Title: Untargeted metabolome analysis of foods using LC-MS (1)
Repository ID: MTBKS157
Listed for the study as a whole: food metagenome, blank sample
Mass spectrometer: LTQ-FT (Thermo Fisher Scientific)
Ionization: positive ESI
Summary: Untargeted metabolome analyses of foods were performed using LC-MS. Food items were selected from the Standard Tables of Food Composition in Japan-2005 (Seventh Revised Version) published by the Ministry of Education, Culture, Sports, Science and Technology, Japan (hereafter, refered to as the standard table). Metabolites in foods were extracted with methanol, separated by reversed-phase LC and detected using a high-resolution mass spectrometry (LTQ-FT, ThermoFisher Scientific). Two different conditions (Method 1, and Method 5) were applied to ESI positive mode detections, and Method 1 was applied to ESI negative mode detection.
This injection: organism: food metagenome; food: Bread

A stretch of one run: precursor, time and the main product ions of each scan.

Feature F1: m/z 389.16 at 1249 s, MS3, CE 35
m/z (Th),rel. int.
371.4392,100
329.2367,99
245.3044,76
184.8123,55
301.1409,42
213.1813,32

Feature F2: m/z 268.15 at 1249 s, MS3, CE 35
m/z (Th),rel. int.
212.0469,100
252.2897,6

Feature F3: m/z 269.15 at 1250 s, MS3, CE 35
m/z (Th),rel. int.
212.1003,100
213.0852,62
253.1273,21

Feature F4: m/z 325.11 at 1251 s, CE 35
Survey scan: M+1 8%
m/z (Th),rel. int.
268.1415,100
269.2416,30
288.8289,10

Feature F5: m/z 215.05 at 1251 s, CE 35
m/z (Th),rel. int.
197.0051,100
159.1668,11
169.1580,11
69.9234,9
206.1107,8
115.1476,5

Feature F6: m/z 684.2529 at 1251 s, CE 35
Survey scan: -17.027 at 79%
m/z (Th),rel. int.
610.1824,100
664.5134,89
666.8815,68
569.4753,57
665.4750,49
558.4997,49
527.7632,42
646.2420,40
586.3218,38
647.9089,33

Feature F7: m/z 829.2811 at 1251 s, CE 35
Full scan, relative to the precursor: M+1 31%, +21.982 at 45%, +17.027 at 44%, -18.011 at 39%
m/z (Th),rel. int.
778.3148,100
792.9113,33
567.3730,32
655.3074,20
714.2089,18
620.3661,17
609.4190,12

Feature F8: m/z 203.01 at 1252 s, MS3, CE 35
m/z (Th),rel. int.
112.9910,100
185.1028,93
142.9594,45
91.3796,35

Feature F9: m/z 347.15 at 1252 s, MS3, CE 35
m/z (Th),rel. int.
185.0543,100
329.3036,72
203.1086,18
317.0226,14
268.2353,10

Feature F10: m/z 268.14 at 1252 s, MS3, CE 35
m/z (Th),rel. int.
212.0672,100
252.1306,8

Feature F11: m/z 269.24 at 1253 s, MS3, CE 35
m/z (Th),rel. int.
213.0756,100
211.9977,22

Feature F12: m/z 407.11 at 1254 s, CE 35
m/z (Th),rel. int.
215.0886,100
307.1621,22
389.0909,15
347.3844,13

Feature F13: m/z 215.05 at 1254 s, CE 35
m/z (Th),rel. int.
197.1064,100
114.8887,9
172.8671,7
206.0826,6
170.9038,6
124.9761,5

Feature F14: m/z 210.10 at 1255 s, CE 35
m/z (Th),rel. int.
193.0066,100
174.9829,100

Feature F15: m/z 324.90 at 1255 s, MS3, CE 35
m/z (Th),rel. int.
145.1495,100
162.5850,94
271.0837,83
252.5378,78
241.0806,56

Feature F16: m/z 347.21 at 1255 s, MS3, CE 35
m/z (Th),rel. int.
317.2177,100
185.0277,45
246.9535,30
202.8309,12
291.2304,12
301.2948,9
287.3731,8
307.8824,7
245.1752,6
329.0848,5

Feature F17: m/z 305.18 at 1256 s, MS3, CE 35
m/z (Th),rel. int.
245.1195,100
287.1795,33
183.1674,18
84.6511,13
184.9663,6
215.3661,6
275.2347,5

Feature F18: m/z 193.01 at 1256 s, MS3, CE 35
m/z (Th),rel. int.
116.3287,100
164.9648,53

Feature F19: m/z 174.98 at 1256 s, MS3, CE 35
m/z (Th),rel. int.
100.9244,100
156.9478,60
74.8993,47
56.9211,16
119.0166,8

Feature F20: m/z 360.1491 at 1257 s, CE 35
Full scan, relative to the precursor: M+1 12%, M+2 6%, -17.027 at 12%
m/z (Th),rel. int.
324.8845,100
342.2412,13
342.8868,8

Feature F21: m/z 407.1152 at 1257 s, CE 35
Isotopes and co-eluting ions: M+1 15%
m/z (Th),rel. int.
215.0667,100
307.1601,18
389.1357,12
347.1713,11
207.0144,7

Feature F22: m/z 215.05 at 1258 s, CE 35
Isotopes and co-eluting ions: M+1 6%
m/z (Th),rel. int.
197.0319,100
205.9627,22
114.9730,12
69.9112,4
169.9153,4
125.9178,4

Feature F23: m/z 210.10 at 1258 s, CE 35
m/z (Th),rel. int.
192.7972,100
175.0507,94

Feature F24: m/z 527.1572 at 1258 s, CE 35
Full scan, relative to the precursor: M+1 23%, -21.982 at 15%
m/z (Th),rel. int.
365.1959,100
347.1854,31
467.2731,19
509.4550,7

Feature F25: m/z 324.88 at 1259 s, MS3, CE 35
m/z (Th),rel. int.
162.8321,100
288.6942,89
144.9177,75
307.1223,25
289.3704,6
126.7488,5

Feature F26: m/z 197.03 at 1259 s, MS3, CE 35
m/z (Th),rel. int.
151.2924,100
179.0845,33

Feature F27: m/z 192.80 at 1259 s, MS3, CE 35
m/z (Th),rel. int.
150.2120,100
174.3829,94

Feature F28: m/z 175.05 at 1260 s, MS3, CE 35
m/z (Th),rel. int.
100.9148,100
156.9238,63
74.8164,37
56.8762,16
119.0654,11

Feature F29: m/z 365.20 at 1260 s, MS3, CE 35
m/z (Th),rel. int.
203.0401,100
305.1092,99
185.0324,58
347.0310,30
274.9505,30

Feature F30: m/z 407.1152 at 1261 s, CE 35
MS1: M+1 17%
m/z (Th),rel. int.
215.0695,100
307.2177,12
313.0008,5

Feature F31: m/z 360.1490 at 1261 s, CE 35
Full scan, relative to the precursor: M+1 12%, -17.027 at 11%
m/z (Th),rel. int.
325.0454,100
342.1712,10
343.0540,6
162.8235,5

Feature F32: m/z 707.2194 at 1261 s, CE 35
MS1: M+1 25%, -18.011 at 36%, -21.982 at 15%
m/z (Th),rel. int.
365.2279,100

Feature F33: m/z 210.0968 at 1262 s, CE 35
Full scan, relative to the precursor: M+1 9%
m/z (Th),rel. int.
192.7707,100
175.0060,77

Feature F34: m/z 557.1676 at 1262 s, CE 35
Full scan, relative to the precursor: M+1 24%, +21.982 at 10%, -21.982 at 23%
m/z (Th),rel. int.
365.2292,100
215.0057,16
437.1052,7
393.9929,4

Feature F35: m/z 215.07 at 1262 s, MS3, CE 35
m/z (Th),rel. int.
114.9128,100

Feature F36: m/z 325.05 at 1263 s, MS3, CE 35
m/z (Th),rel. int.
270.9203,100
162.9053,90
288.5694,64
144.9992,36
289.2134,29
253.0271,20
96.9848,15
126.8513,15
91.2477,10
306.9227,6

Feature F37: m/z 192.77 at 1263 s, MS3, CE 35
m/z (Th),rel. int.
148.2917,100

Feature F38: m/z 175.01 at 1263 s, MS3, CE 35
m/z (Th),rel. int.
100.9574,100
156.9461,80
74.8182,46
56.9413,19
118.9734,14

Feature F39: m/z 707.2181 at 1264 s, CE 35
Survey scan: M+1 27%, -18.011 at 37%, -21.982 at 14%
m/z (Th),rel. int.
365.1880,100

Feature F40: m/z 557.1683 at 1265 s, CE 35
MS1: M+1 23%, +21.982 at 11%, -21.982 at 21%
m/z (Th),rel. int.
365.2008,100
215.2025,11
366.0681,9
437.0613,6
479.0816,5

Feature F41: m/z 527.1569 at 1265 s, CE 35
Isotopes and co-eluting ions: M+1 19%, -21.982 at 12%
m/z (Th),rel. int.
365.1510,100
347.1705,37
467.2900,15
509.1543,5

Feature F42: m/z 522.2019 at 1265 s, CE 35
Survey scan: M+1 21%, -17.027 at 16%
m/z (Th),rel. int.
486.9369,100
324.8548,58
504.6027,57
486.1382,45
289.2337,12
503.3083,10
377.4382,6
460.4551,6
500.5273,5
505.3038,4

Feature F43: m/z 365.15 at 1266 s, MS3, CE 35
m/z (Th),rel. int.
203.0249,100
184.9372,31
305.1898,7

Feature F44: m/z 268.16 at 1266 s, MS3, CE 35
m/z (Th),rel. int.
212.1307,100
252.1130,9

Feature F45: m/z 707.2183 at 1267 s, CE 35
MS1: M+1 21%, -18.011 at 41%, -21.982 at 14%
m/z (Th),rel. int.
365.1832,100
534.2581,6
441.2960,5
646.8602,4

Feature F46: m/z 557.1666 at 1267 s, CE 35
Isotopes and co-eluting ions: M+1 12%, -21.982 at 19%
m/z (Th),rel. int.
365.2388,100
214.9365,25
395.3131,6
418.9210,4
539.1416,4

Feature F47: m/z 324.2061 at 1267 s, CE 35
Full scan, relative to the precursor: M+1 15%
m/z (Th),rel. int.
268.1293,100

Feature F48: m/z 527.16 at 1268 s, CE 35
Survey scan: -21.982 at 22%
m/z (Th),rel. int.
365.1617,100
347.2166,36
467.1760,14
509.2993,6

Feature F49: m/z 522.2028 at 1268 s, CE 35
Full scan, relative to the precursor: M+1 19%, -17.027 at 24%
m/z (Th),rel. int.
325.0746,100
487.1257,40
223.0966,34
486.0256,29

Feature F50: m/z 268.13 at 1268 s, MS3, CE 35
m/z (Th),rel. int.
212.0865,100
252.1869,7

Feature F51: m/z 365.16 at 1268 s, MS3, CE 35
m/z (Th),rel. int.
202.9990,100
305.1412,69
184.9040,30
347.1192,24
275.0214,23
335.4871,7

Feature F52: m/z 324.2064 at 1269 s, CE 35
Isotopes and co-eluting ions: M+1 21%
m/z (Th),rel. int.
268.1346,100

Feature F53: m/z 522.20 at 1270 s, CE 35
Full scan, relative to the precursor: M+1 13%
m/z (Th),rel. int.
486.7516,100
324.8510,48
504.3035,28
504.9111,27
342.8403,18
432.2013,7
321.2292,5
475.8197,5
407.1152,4
392.0182,4

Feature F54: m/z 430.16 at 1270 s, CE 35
m/z (Th),rel. int.
268.1554,100
136.0054,4

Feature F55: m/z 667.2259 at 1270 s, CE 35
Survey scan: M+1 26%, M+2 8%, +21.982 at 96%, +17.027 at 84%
m/z (Th),rel. int.
325.1562,100
618.2547,42
294.3199,32
569.3984,27
607.1929,26
637.0909,25
658.7867,23
406.7676,21
647.4133,17
481.2529,13

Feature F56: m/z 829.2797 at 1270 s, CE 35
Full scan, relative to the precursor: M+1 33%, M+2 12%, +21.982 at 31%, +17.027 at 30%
m/z (Th),rel. int.
797.6649,100
792.3171,75
637.1221,53
324.8394,34
560.8173,33
487.2603,32
309.3365,23

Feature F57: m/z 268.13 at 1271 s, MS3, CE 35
m/z (Th),rel. int.
212.1540,100
252.1501,5

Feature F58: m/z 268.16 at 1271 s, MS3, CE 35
m/z (Th),rel. int.
135.9989,100
143.4603,14

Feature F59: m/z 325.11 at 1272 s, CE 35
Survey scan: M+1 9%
m/z (Th),rel. int.
268.1797,100
269.2438,43
288.8419,18
212.2149,4
270.9803,4

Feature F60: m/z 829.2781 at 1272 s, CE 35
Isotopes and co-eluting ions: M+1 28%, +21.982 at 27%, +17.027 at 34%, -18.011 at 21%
m/z (Th),rel. int.
810.0312,100
697.2404,67
643.8925,39

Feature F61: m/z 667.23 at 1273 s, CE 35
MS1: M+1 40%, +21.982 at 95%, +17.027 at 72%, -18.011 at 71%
m/z (Th),rel. int.
648.1306,100
649.1201,93
486.5859,90
504.7263,66
608.9004,64
568.8497,57
474.9562,51
550.4562,29
365.1771,25
567.2567,22

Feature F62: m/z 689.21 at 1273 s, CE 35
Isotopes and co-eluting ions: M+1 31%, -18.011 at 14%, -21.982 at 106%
m/z (Th),rel. int.
527.2565,100
509.3270,46
671.4081,23
629.4384,22
347.0638,14
365.2479,14
569.2469,9

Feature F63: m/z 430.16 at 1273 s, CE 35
m/z (Th),rel. int.
268.0613,100
298.2370,4

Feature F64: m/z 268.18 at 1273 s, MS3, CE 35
m/z (Th),rel. int.
212.0408,100
252.1085,8

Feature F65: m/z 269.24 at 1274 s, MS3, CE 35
m/z (Th),rel. int.
213.0729,100
212.0199,28
253.2605,5

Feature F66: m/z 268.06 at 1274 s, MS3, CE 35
m/z (Th),rel. int.
135.9283,100

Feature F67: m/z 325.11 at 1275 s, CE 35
m/z (Th),rel. int.
269.1881,100
268.1389,74
288.7544,47
270.9246,11
145.0976,6
162.8895,6
307.0038,6
212.9541,5

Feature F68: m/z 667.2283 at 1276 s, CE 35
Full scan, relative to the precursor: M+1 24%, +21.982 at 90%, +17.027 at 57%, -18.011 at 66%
m/z (Th),rel. int.
648.9387,100
325.1614,85
503.9766,34
582.3360,15
396.0474,9

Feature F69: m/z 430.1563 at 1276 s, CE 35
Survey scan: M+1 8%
m/z (Th),rel. int.
268.0300,100
412.3534,6
283.0464,4

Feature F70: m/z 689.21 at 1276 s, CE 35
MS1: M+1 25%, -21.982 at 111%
m/z (Th),rel. int.
527.2297,100
629.3803,38
347.2131,36
509.3133,30
365.2688,23
671.1964,8
599.5818,5

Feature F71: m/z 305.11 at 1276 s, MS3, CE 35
m/z (Th),rel. int.
245.1148,100
203.1038,10
241.4878,10
185.0486,10
142.9999,7

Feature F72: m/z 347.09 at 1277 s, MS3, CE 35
m/z (Th),rel. int.
185.0627,100
203.0109,83
317.0754,65
281.2109,57
329.2453,51
275.1355,29
283.3430,8
259.0797,6

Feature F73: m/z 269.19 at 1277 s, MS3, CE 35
m/z (Th),rel. int.
213.0863,100
212.0429,24
253.1939,18

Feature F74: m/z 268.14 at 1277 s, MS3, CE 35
m/z (Th),rel. int.
212.0398,100
252.1089,9

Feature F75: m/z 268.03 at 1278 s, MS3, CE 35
m/z (Th),rel. int.
135.9426,100

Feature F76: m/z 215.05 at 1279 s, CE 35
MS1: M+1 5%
m/z (Th),rel. int.
196.9773,100
170.0004,5
151.0188,5

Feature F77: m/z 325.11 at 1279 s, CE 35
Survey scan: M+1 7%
m/z (Th),rel. int.
268.1666,100
269.2643,94
288.7807,39
306.8844,10
258.8264,8
271.0111,7
258.0630,5
162.9837,5

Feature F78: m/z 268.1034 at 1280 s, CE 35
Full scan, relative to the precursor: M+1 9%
m/z (Th),rel. int.
135.9573,100

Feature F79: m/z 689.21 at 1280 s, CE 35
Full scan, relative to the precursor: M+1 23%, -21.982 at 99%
m/z (Th),rel. int.
527.3060,100
509.3290,36
347.2318,24
629.2787,22
365.1721,20
671.3486,7
630.3931,4

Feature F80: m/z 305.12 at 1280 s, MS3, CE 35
m/z (Th),rel. int.
245.1483,100
287.1091,9

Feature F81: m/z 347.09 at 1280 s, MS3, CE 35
m/z (Th),rel. int.
317.1888,100
185.1131,81
203.1178,46
255.2106,44
329.3038,29
311.0907,26
285.3492,8
281.0483,8
298.9160,6

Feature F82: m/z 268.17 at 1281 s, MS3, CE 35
m/z (Th),rel. int.
212.0608,100
252.2092,7

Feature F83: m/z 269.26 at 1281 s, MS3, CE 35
m/z (Th),rel. int.
213.1416,100
212.2246,16
253.3395,12

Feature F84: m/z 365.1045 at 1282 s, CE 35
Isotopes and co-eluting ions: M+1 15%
m/z (Th),rel. int.
305.0812,100
347.1880,82
203.1045,70
275.0585,18
185.0383,14
245.1318,5

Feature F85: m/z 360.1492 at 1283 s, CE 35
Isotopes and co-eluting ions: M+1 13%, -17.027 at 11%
m/z (Th),rel. int.
324.8560,100
342.1347,10
342.8513,7

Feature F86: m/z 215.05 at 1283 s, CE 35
m/z (Th),rel. int.
197.0993,100
205.9259,14
168.9859,7
187.0636,6
179.0170,6
114.9076,5
145.0346,4

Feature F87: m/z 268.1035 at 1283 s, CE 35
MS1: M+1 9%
m/z (Th),rel. int.
136.0150,100

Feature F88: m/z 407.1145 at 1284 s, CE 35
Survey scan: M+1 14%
m/z (Th),rel. int.
215.0599,100
389.1928,41
347.0027,20
235.2079,19
307.3140,9
249.0218,8
317.2955,7
275.3407,7
245.1569,6
281.1478,6

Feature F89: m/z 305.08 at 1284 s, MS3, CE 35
m/z (Th),rel. int.
245.1209,100
275.0899,11
287.0819,10
185.0681,10
261.1394,9

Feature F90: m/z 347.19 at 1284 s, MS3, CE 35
m/z (Th),rel. int.
185.0517,100
329.0889,87
203.0466,68
317.2357,32
241.2361,30
273.1451,29
286.7327,18
255.1912,15
281.2767,13
291.1950,11

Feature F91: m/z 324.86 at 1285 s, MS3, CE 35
m/z (Th),rel. int.
162.8238,100
271.0397,42
288.5137,40
145.0069,39
289.4084,22
306.5287,19
144.2868,6

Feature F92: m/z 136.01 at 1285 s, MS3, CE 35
m/z (Th),rel. int.
119.2656,100

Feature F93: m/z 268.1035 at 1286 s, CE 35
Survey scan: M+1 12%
m/z (Th),rel. int.
136.0393,100
151.9861,4

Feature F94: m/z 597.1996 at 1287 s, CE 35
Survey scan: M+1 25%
m/z (Th),rel. int.
389.2712,100
393.2510,18
551.2166,12
390.1830,9
230.9263,5
515.9959,5
507.5634,4
499.2388,4

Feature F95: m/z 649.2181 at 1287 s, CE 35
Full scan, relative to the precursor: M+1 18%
m/z (Th),rel. int.
307.2404,100
478.1483,92
487.0846,65
449.2132,57
509.0688,52
573.7422,49
599.7674,48
583.2042,39
631.6170,26
589.9295,23

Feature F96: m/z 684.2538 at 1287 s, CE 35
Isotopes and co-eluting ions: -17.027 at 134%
m/z (Th),rel. int.
484.5441,100
640.6937,63
668.2820,50
589.2968,46

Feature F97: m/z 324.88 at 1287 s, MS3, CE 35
m/z (Th),rel. int.
162.9161,100
288.7288,74
270.9074,59
144.9648,19
240.8737,17
247.2231,7

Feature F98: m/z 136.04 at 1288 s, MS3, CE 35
m/z (Th),rel. int.
136.2642,100

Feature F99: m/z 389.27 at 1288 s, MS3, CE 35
m/z (Th),rel. int.
227.0582,100
228.2738,15

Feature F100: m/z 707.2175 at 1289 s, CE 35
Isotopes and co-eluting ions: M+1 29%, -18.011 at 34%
m/z (Th),rel. int.
365.2859,100

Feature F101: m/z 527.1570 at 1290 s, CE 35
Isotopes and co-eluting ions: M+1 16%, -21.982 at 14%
m/z (Th),rel. int.
365.2151,100
347.2076,30
467.3750,11
509.2855,6

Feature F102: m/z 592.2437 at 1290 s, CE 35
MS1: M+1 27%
m/z (Th),rel. int.
349.1264,100
331.1650,85
366.9865,39
556.8583,6
462.1993,5
511.1108,5
377.2699,5
472.0463,5
430.3997,4

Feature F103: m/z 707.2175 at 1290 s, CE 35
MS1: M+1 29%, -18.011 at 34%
m/z (Th),rel. int.
365.2356,100
366.0873,47
609.7601,24
589.8499,12
519.0916,7

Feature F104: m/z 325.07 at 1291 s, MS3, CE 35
m/z (Th),rel. int.
162.8703,100
270.8976,67
288.9489,50
144.9545,40
288.3348,21
253.0060,15
180.6397,10
96.8874,7
108.9584,6
307.1101,6

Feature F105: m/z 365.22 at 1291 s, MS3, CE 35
m/z (Th),rel. int.
203.0758,100
184.9342,58
305.1073,56
275.1429,21
347.1377,16

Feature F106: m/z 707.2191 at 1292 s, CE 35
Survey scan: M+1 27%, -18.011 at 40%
m/z (Th),rel. int.
365.2050,100
650.6315,6
647.1095,5

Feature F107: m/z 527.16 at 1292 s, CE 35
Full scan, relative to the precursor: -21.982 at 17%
m/z (Th),rel. int.
365.1700,100
347.1823,34
509.2622,17
467.1931,11

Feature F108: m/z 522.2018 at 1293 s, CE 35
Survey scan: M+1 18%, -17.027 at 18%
m/z (Th),rel. int.
504.5173,100
324.9303,72
476.2021,66
349.3716,36
425.7034,31
502.8834,29
271.1153,19
288.9417,16
438.7305,12
506.0624,12

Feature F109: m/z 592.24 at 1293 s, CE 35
m/z (Th),rel. int.
349.0764,100
331.1296,45
366.8698,36
556.9968,25
510.6790,12
556.2149,11
493.1636,7
530.0365,6
574.4399,5
408.8071,4

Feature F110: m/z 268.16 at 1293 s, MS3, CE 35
m/z (Th),rel. int.
212.0552,100
252.1948,5

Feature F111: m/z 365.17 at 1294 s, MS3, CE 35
m/z (Th),rel. int.
203.1223,100
305.1652,89
347.0505,14
275.2228,14
185.0147,14
245.1455,11
243.8499,9
286.9454,4

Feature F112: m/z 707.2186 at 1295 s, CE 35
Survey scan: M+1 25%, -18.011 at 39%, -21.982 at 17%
m/z (Th),rel. int.
365.1817,100

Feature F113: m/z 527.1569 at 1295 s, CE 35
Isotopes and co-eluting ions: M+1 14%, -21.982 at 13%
m/z (Th),rel. int.
365.2349,100
347.1517,30
467.3604,15
509.0461,8

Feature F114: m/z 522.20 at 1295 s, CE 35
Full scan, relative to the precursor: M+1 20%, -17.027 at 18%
m/z (Th),rel. int.
486.9086,100
324.9800,55
504.2687,35
486.2246,20
505.0974,13
476.2975,8
343.1641,7
468.3724,6
507.6672,4

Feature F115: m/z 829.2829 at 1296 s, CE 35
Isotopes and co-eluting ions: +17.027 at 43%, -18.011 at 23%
m/z (Th),rel. int.
695.4307,100
637.0944,65
729.2036,26
693.9893,26

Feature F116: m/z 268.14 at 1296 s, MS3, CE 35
m/z (Th),rel. int.
212.0464,100
252.2393,6

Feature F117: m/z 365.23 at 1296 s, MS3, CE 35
m/z (Th),rel. int.
203.1268,100
275.0800,50
184.9688,43
305.0878,26
347.2245,21

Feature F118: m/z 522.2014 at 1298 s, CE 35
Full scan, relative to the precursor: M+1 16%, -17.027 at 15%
m/z (Th),rel. int.
504.7267,100
486.7385,59
324.8130,49
342.8247,18
502.7337,14
476.1912,13
254.0162,12
487.4150,12
455.8889,6
477.4638,6
